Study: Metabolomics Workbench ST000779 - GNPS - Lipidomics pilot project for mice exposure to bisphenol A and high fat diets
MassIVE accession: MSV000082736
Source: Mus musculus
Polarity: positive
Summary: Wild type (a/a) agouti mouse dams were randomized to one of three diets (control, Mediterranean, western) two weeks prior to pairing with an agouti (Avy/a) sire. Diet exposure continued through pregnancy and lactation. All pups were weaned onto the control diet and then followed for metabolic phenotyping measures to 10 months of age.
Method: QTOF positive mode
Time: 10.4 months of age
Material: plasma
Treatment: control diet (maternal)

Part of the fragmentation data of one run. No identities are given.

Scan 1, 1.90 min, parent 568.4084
184.073	125
327.291	71
473.265	467
492.342	29
510.355	480
532.338	999
568.412	54

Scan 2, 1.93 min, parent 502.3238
184.074	48
217.019	30
339.290	64
441.237	28
443.258	59
459.249	112
462.300	22
480.311	74
480.342	102
482.362	999
502.330	108

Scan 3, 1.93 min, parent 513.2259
104.108	8
146.874	14
148.889	27
184.074	47
185.077	41
186.078	40
187.083	8
195.036	42
217.018	16
232.983	87
250.994	78
269.003	64
287.017	9
319.195	102
330.296	6
337.206	58
339.288	31
341.302	9
441.238	21
443.254	58
459.248	110
480.310	27
480.343	31
482.363	288
495.357	38
502.291	286
511.610	13
513.223	999

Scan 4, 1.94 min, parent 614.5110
89.061	76
133.087	117
177.113	144
221.139	49
265.165	24
327.203	32
371.228	45
415.255	999
513.225	164
513.367	82
532.338	42
555.171	44
597.458	128
612.546	33

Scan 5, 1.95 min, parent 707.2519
427.013	119
445.024	132
459.282	203
513.223	23
617.181	78
619.442	23
641.486	31
658.227	47
658.512	999
707.253	294

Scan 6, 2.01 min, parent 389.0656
116.969	116
195.037	999
258.279	23
286.275	38
329.007	28
371.055	224
389.064	57

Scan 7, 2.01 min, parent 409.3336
151.076	30
165.091	26
195.037	999
329.009	31
371.054	242
389.065	60
409.332	102

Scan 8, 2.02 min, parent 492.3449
151.075	16
163.018	35
163.074	16
165.093	45
177.091	17
177.105	15
179.110	14
181.085	17
184.078	16
191.109	32
195.037	683
205.119	23
233.153	17
237.148	31
251.050	27
251.201	59
256.307	32
265.186	22
279.196	34
293.211	14
307.228	20
310.999	23
321.245	17
329.019	28
353.053	17
363.177	35
371.054	237
389.065	41
391.331	22
409.251	29
409.334	221
419.247	23
433.276	81
475.292	37
475.375	38
492.345	999

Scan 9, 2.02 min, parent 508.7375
163.018	38
184.072	30
195.037	224
229.158	26
251.196	37
256.308	21
307.109	23
363.174	54
371.054	158
408.982	23
409.331	72
433.272	82
448.992	36
475.375	50
490.804	29
492.343	999

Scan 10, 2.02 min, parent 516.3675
104.109	24
161.020	27
184.073	28
195.036	175
251.202	57
323.102	21
327.292	30
333.303	39
371.056	147
409.328	42
409.338	24
433.272	61
448.992	98
457.260	34
457.291	285
475.295	43
475.380	105
481.361	21
492.345	996
508.372	376
508.407	21
516.364	999

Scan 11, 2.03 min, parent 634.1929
184.073	159
316.277	42
457.289	28
489.238	80
492.274	20
492.341	23
516.362	36
524.220	57
530.359	70
548.304	118
548.371	999
572.180	22
617.180	31
634.190	802

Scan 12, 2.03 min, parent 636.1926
184.074	16
316.277	73
318.278	13
414.252	30
489.240	30
499.153	13
516.361	11
524.223	88
526.218	54
530.361	21
548.310	93
548.372	286
557.157	11
572.182	17
617.179	32
617.999	15
634.191	543
636.189	999
